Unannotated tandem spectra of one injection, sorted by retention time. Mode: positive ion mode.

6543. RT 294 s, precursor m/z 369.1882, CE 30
209.079|100 369.192|58 262.792|47 134.825|41 123.042|38 55.085|35

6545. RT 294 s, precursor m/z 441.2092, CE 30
59.060|100 205.876|51 118.298|49 66.443|48 52.208|46 249.249|46 162.463|43

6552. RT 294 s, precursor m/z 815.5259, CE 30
184.073|100 185.076|11 86.096|4 202.108|4 123.117|3

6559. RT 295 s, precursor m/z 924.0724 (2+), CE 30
924.079|100 216.123|77 184.074|68 298.200|41 202.108|40 166.159|40 285.181|37 817.030|29 499.306|28 284.186|23 816.508|20 674.920|20 216.606|20 473.260|20 600.473|19 533.338|19 485.289|17 234.701|17

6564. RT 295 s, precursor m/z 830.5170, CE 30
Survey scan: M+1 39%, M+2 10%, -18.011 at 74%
184.073|100 647.457|5 185.077|4 341.307|3

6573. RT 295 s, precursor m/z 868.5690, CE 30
184.073|100 685.480|9 868.558|5 185.076|3

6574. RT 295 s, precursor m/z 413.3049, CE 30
301.141|100 189.016|21 171.006|19 59.060|14 67.014|6 193.133|5

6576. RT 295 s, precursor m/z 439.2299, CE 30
59.060|100 439.229|50 89.060|45 248.110|39 243.109|34

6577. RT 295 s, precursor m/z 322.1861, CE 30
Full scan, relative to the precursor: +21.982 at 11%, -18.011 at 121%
54.757|100 144.390|90 139.805|84

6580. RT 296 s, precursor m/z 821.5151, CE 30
184.073|100 185.077|9 86.096|4

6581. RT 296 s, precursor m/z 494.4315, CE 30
494.431|100 393.384|75 350.340|52 59.060|38 123.080|26 116.070|25 338.834|25 76.996|24 53.978|23

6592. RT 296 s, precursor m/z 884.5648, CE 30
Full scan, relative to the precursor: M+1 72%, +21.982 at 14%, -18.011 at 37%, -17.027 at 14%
184.073|100 701.470|7 655.434|6

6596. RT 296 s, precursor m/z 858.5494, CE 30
184.073|100 675.462|6

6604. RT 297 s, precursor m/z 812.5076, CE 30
184.073|100 341.305|5 185.078|4 86.096|3

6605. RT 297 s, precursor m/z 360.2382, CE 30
88.112|100 97.065|53 74.096|52 82.989|43

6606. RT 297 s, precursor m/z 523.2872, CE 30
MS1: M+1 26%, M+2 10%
104.107|100 122.055|78 486.318|67 488.309|60 337.409|30

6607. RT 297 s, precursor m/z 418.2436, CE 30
133.076|100 88.112|41 59.060|40 134.079|36 51.006|28 327.229|27 367.365|26

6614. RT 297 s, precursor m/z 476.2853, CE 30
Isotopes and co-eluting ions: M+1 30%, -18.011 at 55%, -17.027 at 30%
88.112|100 123.081|98 59.060|93 256.003|83 137.058|74 119.950|69 290.211|68 104.121|67

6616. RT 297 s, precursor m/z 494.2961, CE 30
393.381|100 102.128|98 314.286|96 136.157|93 297.115|91

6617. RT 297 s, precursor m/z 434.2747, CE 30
88.112|100 59.060|87 149.024|53 139.825|38 373.711|34 97.065|33

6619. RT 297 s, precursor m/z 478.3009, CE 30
88.112|100 59.060|6 397.801|5 57.900|4

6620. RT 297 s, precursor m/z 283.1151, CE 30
283.116|100 205.197|100 74.653|89 56.298|75 108.180|75 50.648|75

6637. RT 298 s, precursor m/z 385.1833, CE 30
123.041|100 109.065|59 59.060|58 167.020|47 184.073|47 97.065|42

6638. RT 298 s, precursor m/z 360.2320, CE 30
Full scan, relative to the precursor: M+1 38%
360.232|100 88.112|3 109.064|2 289.255|2 254.771|2

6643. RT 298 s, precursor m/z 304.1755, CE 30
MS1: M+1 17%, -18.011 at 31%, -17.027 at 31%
201.972|100 289.912|99 257.729|94 171.311|90

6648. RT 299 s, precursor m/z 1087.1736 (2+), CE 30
216.122|100 1087.189|76 298.201|51 166.159|28 202.108|27 696.936|24 285.182|22 1088.689|20 260.149|20 499.302|20 1877.168|20 581.379|18 1309.797|16 839.036|16 980.114|14 367.260|13 485.284|13 284.186|12 1876.166|12 880.075|12 838.532|11 981.120|11 555.350|11 1593.959|11 567.367|9 1026.632|9 864.553|8 413.753|8

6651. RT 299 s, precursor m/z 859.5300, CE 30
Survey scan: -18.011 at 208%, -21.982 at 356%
184.073|100 185.076|8 676.465|4 677.472|3

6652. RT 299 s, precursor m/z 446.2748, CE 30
88.112|100 59.060|45 144.338|40 57.795|36 81.490|36 64.558|36 181.495|34 352.278|34 70.873|33 71.822|32

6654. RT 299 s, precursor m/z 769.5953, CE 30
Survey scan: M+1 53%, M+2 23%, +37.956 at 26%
184.073|100 413.267|11 185.077|8 86.097|4 416.369|3 435.370|3 206.916|3 373.903|3

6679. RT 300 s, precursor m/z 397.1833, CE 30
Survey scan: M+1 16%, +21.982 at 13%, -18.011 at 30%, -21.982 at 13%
108.279|100 74.944|87 93.190|76 79.091|71 74.310|70 68.599|68

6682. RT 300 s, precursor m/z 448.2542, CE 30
88.112|100 59.060|34 189.399|24 72.927|24 65.492|22 78.615|21 57.784|20

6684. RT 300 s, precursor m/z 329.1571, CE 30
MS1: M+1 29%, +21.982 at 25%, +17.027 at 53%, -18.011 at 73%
329.159|100 288.313|61 255.119|60 121.104|59 101.068|54 118.989|54 100.897|51

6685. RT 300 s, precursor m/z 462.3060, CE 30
88.112|100 59.060|59 55.983|42 123.080|42 67.959|36 123.116|32

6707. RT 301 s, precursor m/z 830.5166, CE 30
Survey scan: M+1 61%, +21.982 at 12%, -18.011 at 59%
184.073|100 647.464|5

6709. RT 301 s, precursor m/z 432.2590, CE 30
159.065|100 355.284|57 88.112|46 109.063|13

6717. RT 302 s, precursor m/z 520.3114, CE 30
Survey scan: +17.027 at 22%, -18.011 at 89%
59.060|100 88.112|92 78.995|69 134.063|67 99.045|65 246.301|64 97.065|63

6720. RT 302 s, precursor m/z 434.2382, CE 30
88.112|100 97.065|54 50.967|42 375.423|41 289.146|40

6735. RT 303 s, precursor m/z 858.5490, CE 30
184.073|100 185.077|4 675.459|4

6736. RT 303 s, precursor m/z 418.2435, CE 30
61.889|100 88.112|92 402.671|86 273.182|83 404.453|77

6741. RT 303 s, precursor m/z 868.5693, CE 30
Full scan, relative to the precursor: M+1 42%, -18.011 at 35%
184.073|100 685.480|5 185.076|3

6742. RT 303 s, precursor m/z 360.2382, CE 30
88.112|100 59.060|46 69.990|37

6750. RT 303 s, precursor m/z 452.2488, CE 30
89.059|100 133.086|91 115.021|87 83.110|79

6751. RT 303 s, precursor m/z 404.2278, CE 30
88.112|100 90.572|22 84.909|21

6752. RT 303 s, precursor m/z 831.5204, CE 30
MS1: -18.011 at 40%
184.073|100 185.076|12 648.475|3

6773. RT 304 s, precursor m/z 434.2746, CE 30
88.112|100 74.096|76 68.905|57 59.061|57 210.867|49 431.761|48 217.146|44

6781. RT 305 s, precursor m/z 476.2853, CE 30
59.060|100 427.903|88 386.392|86 121.101|85

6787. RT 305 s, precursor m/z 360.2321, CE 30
88.112|100 56.497|54 58.450|50 274.947|49 110.147|46 78.781|39

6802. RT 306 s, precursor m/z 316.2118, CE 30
316.214|100 95.283|54 102.092|53 215.435|44

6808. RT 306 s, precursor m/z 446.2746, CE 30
88.112|100 98.129|30 59.061|29 301.009|27 95.037|26 53.924|26 434.033|25

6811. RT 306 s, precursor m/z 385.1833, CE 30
123.042|100 59.878|75 113.059|74 172.640|63

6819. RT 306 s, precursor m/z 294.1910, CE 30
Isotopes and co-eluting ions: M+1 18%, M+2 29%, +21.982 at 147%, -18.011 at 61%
88.073|100 275.844|95 168.273|89

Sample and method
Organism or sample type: Caenorhabditis elegans
Instrument: Thermo Orbitrap ID-X Tribrid
Sample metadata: material: whole worms (day 1 adults); time: day 1 adult; genotype: wild type; medium: NGM plates with OP50, 51 mM NaCl; method: positive mode lipidomics, C18; sample source: C.Elegans tissue
Project: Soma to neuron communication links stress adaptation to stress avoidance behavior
